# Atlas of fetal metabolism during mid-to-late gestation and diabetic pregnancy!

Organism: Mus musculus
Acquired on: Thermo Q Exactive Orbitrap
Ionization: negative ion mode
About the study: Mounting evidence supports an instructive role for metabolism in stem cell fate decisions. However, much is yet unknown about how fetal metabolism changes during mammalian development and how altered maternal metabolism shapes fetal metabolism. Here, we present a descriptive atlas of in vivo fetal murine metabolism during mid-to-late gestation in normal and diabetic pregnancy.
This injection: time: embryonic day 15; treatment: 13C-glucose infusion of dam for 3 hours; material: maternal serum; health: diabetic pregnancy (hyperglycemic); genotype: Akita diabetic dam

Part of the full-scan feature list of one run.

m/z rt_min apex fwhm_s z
376.133 7.37 1.5e5 32 -
255.075 7.37 1.4e5 14 -
309.086 7.37 1.4e5 18 -
217.074 7.37 1.2e5 23 -
107.033 7.37 1.0e5 14 -
232.081 7.37 9.3e4 15 -
112.015 7.37 9.2e4 23 -
71.028 7.37 7.9e4 20 -
161.022 7.37 7.6e4 23 -
161.066 7.37 7.4e4 17 -
71.006 7.37 6.7e4 15 -
359.191 7.37 6.4e4 14 -
298.113 7.43 4.8e5 41 -
372.129 7.43 4.7e5 35 -
125.005 7.43 4.7e5 21 -
79.955 7.43 4.5e5 20 -
364.134 7.43 4.4e5 23 -
307.079 7.43 4.0e5 23 1
136.050 7.43 4.0e5 32 -
438.147 7.43 3.8e5 20 -
83.012 7.43 3.5e5 35 -
164.054 7.43 3.5e5 29 -
228.080 7.43 3.2e5 23 -
179.029 7.43 3.1e5 26 -
299.097 7.43 2.9e5 29 1
125.003 7.43 2.5e5 26 -
73.028 7.43 2.3e5 38 -
179.063 7.43 2.1e5 23 -
179.046 7.43 2.1e5 29 -
379.144 7.43 2.0e5 32 -
178.989 7.43 1.8e5 32 -
368.147 7.43 1.8e5 26 -
225.060 7.43 1.5e5 32 -
89.000 7.43 1.4e5 29 -
269.086 7.43 1.4e5 26 -
101.011 7.43 1.3e5 32 -
487.176 7.43 1.1e5 23 -
390.142 7.43 1.1e5 35 -
89.033 7.43 1.1e5 29 -
262.055 7.43 9.9e4 29 -
119.019 7.43 9.7e4 26 -
259.011 7.43 8.2e4 29 -
100.996 7.43 7.7e4 26 -
346.054 7.43 7.2e4 12 -
187.079 7.43 7.2e4 15 -
145.066 7.47 4.7e5 21 -
271.003 7.47 4.6e5 23 -
202.071 7.47 3.8e5 18 -
124.002 7.47 3.7e5 18 -
270.075 7.47 3.4e5 18 -
553.186 7.47 3.2e5 29 1
75.007 7.47 3.1e5 49 -
145.068 7.47 2.2e5 21 -
124.012 7.47 2.1e5 18 -
492.117 7.47 2.0e5 26 -
117.036 7.47 2.0e5 29 -
253.055 7.47 1.9e5 21 -
173.044 7.47 1.7e5 21 -
242.050 7.47 1.7e5 18 -
113.036 7.47 1.6e5 20 -
141.015 7.47 1.6e5 35 -
327.067 7.47 1.5e5 21 -
97.028 7.47 1.3e5 35 -
71.019 7.47 1.0e5 29 -
99.043 7.47 1.0e5 35 -
201.037 7.47 9.4e4 38 -
168.080 7.47 8.4e4 357 -
291.130 7.52 3.9e5 18 1
214.951 7.52 3.9e5 44 -
123.970 7.52 3.1e5 21 -
317.128 7.52 2.6e5 18 -
356.148 7.52 2.3e5 18 -
335.093 7.52 2.1e5 29 -
167.042 7.52 2.0e5 23 -
125.034 7.52 1.9e5 21 -
336.139 7.52 1.8e5 21 -
325.278 7.52 1.6e5 12 -
546.169 7.52 1.5e5 32 -
550.176 7.52 1.4e5 32 -
382.046 7.52 1.4e5 23 -
181.037 7.52 1.1e5 21 -
119.068 7.52 7.7e4 23 -
167.056 7.52 5.4e4 17 -
188.102 7.57 4.4e5 21 -
113.034 7.57 3.9e5 21 -
391.101 7.57 2.3e5 18 -
418.112 7.57 1.9e5 21 -
145.083 7.57 1.8e5 21 -
236.076 7.57 1.4e5 15 -
552.188 7.57 1.1e5 23 -
129.090 7.57 5.5e4 20 -
217.081 7.62 4.0e5 15 -
267.071 7.62 4.0e5 17 -
133.024 7.62 3.1e5 15 -
145.049 7.62 2.8e5 32 -
269.097 7.62 2.7e5 17 -
299.118 7.62 2.6e5 17 -
103.997 7.62 1.8e5 90 -
114.018 7.62 1.6e5 17 -
175.071 7.62 1.6e5 15 -
